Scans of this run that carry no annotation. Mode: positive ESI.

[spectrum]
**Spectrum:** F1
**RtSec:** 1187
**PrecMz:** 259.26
M/Z	rel. int.
119.035	1556
145.117	912
157.003	1359
159.168	3291
171.018	3706
173.132	798
175.100	10000
177.094	1146
185.151	2844
189.223	837
199.157	879
201.165	2734
203.089	1798
241.263	9097

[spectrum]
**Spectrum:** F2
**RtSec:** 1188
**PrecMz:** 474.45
M/Z	rel. int.
236.200	4490
433.050	1689
438.404	10000
439.489	1506
442.219	2205
445.231	1683
446.427	4800
447.287	4648
455.654	2102
456.311	7017
457.298	2629
458.812	3647
459.558	4062
460.406	3472

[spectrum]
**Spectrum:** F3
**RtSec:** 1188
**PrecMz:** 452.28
M/Z	rel. int.
168.194	688
186.106	386
281.965	680
298.361	656
328.800	671
378.323	505
397.652	325
420.268	10000
423.301	579
425.359	1054
433.994	965
436.192	674
437.201	1462
438.317	3381

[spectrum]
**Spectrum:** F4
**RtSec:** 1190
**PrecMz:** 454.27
M/Z	rel. int.
186.007	466
399.409	321
411.386	640
412.384	323
420.791	491
421.734	1630
422.340	10000
424.293	289
425.329	714
426.366	1129
427.259	1327
438.128	263
439.265	3105
440.350	3855

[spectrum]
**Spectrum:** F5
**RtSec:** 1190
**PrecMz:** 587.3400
M/Z	rel. int.
481.321	338
482.472	766
483.298	1422
484.354	648
496.397	439
509.228	461
511.290	5908
512.287	2372
527.271	5767
528.285	2490
541.302	520
543.263	10000
544.380	4202
569.208	471

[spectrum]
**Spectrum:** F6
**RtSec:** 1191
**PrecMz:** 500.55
M/Z	rel. int.
236.259	1127
444.286	672
445.264	104
471.382	676
472.343	359
482.351	10000
485.199	1149
486.427	426

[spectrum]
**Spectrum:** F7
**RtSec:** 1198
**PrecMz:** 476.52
M/Z	rel. int.
230.102	1995
305.223	1632
349.717	1399
420.202	1519
438.405	10000
439.336	3364
440.164	1484
444.351	3359
447.252	2800
448.392	6416
458.299	4622
459.452	1427
461.472	6665
462.368	2832

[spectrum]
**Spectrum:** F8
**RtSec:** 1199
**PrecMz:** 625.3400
M/Z	rel. int.
477.105	227
494.441	247
503.273	293
521.274	2405
537.508	1729
538.431	10000
547.325	449
565.269	6094
566.323	858
579.485	234
581.267	5640
593.260	275
596.952	264
607.210	9614

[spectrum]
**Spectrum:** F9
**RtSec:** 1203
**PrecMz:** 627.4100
M/Z	rel. int.
522.316	1699
523.366	942
538.236	2654
539.323	10000
540.348	3533
565.591	728
566.320	4375
567.253	2391
568.198	317
581.622	865
582.290	4082
583.293	2344
608.253	7759
609.262	3579

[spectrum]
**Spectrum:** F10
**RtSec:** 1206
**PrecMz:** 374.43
M/Z	rel. int.
138.962	1057
140.086	660
145.113	450
171.027	410
185.162	1149
193.226	517
227.225	576
260.254	443
261.204	1726
290.241	1660
342.307	10000
358.223	511
359.206	743
360.307	1456

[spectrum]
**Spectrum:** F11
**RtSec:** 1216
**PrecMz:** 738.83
M/Z	rel. int.
236.256	2362
456.370	5908
457.458	1630
458.530	480
474.410	10000
475.491	2362
481.424	835
482.463	5059
483.405	996
499.477	1329
500.470	6904
501.726	1425
720.282	1190
721.369	589

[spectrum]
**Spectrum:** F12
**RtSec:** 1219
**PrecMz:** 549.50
M/Z	rel. int.
167.023	631
236.261	930
237.280	10000
239.063	4143
279.250	1554
293.314	1514
475.449	1958
476.513	978
477.322	530
504.431	680
521.558	1727
530.513	2333
531.480	2651
535.149	672

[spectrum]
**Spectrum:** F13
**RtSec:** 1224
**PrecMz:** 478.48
M/Z	rel. int.
279.340	1591
363.191	3486
403.474	1406
414.266	5283
419.301	1652
420.440	1451
424.412	1459
432.306	1786
442.399	10000
449.374	3342
450.406	4800
451.339	4668
460.440	3237
463.364	4141

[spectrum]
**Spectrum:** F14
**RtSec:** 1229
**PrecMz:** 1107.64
M/Z	rel. int.
551.351	1539
552.335	195
681.532	393
779.513	10000
780.479	1896
795.432	781
796.680	198
797.507	740
879.566	3843
880.607	849
991.465	295
1009.572	519
1037.758	236
1089.591	966

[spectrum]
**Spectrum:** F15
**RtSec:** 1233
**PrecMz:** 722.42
M/Z	rel. int.
458.274	8267
469.346	4966
486.723	4675
495.221	7300
497.485	3677
561.660	4036
576.650	3584
657.351	5176
677.460	8350
685.243	4514
685.891	4280
703.232	10000
703.959	6323
705.400	5332

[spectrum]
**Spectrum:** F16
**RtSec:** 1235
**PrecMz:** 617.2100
M/Z	rel. int.
482.492	1409
498.395	1543
513.290	1464
525.351	1274
543.285	7866
545.352	1111
553.518	1448
557.170	2120
558.130	10000
559.355	919
589.514	1329
598.301	4026
599.094	1444
601.131	946

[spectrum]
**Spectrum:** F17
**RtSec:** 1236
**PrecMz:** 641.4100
M/Z	rel. int.
221.128	947
323.219	1005
443.542	866
507.442	1923
548.508	1611
549.403	10000
562.655	1041
563.405	2800
581.350	2354
582.330	1240
585.536	906
604.451	770
622.376	5962
623.341	9219

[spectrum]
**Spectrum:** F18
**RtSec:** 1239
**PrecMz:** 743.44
M/Z	rel. int.
413.347	452
464.427	297
487.324	291
489.300	1281
505.078	308
548.811	742
549.450	10000
571.299	3997
643.017	360
665.489	327
669.512	323
683.494	706
710.698	535
725.210	1625

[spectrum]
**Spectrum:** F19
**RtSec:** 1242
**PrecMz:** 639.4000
M/Z	rel. int.
400.412	151
488.300	145
547.350	357
551.564	2374
552.385	10000
561.919	151
579.249	3044
580.329	216
589.197	291
607.256	2905
611.272	400
621.153	1548
622.294	152
624.316	205

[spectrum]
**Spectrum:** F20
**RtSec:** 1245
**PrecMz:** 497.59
M/Z	rel. int.
153.036	1250
236.279	8945
293.350	1461
300.245	2477
440.356	1232
467.498	1252
468.736	2583
470.338	1882
471.122	1324
479.231	4756
480.355	3765
481.657	1561
482.339	10000
483.372	7539

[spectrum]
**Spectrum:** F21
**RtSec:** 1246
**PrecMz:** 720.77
M/Z	rel. int.
361.108	2854
405.306	2935
423.485	4277
437.415	3284
455.332	3257
460.865	1941
465.514	2142
478.441	2059
651.384	2330
662.607	7422
693.383	2096
701.628	6064
702.584	10000
703.835	2166

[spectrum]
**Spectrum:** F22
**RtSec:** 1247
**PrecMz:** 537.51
M/Z	rel. int.
409.353	225
437.307	1039
449.218	220
465.421	470
478.257	238
481.320	598
487.362	210
491.396	406
493.360	366
505.347	245
508.340	586
509.315	10000
510.377	3164
519.351	697

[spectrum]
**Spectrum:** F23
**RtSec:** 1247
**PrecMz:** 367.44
M/Z	rel. int.
157.120	3022
161.121	1750
175.071	1949
197.220	1919
199.092	2485
209.118	5498
211.270	2438
227.149	5981
241.113	1818
255.262	2174
265.254	2062
283.279	2983
293.181	1820
349.170	10000

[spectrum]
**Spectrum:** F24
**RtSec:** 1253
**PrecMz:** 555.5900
M/Z	rel. int.
195.185	3623
271.315	6626
289.146	5454
299.207	6650
331.388	4976
399.423	5454
484.866	5654
499.510	4731
509.370	7759
511.017	4299
523.436	4033
536.302	9858
536.929	6929
537.562	10000

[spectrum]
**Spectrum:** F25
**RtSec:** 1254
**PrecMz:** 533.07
M/Z	rel. int.
461.490	5835
462.540	2517
473.448	6138
474.690	2219
476.287	5952
486.844	2340
489.521	2142
496.366	2842
500.103	3506
504.475	6006
505.443	7603
514.775	2717
515.495	10000
517.445	2944

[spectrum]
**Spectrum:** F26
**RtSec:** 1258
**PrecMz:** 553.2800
M/Z	rel. int.
225.182	2046
251.219	2155
315.345	2216
341.143	2087
461.369	3000
479.132	2412
497.310	2356
507.338	1447
509.245	2815
517.399	2219
524.697	1526
525.416	1541
534.335	5859
535.209	10000

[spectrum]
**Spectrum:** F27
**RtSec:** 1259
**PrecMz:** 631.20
M/Z	rel. int.
341.349	1163
342.183	1013
490.372	1036
502.987	1168
531.188	1638
553.383	1420
571.313	3899
572.325	1095
586.485	1235
588.419	1378
594.396	1138
598.530	1698
612.279	10000
613.232	9365

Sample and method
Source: Okeania hirsuta
Dataset: Cyanobacteria, Okeania hirsuta
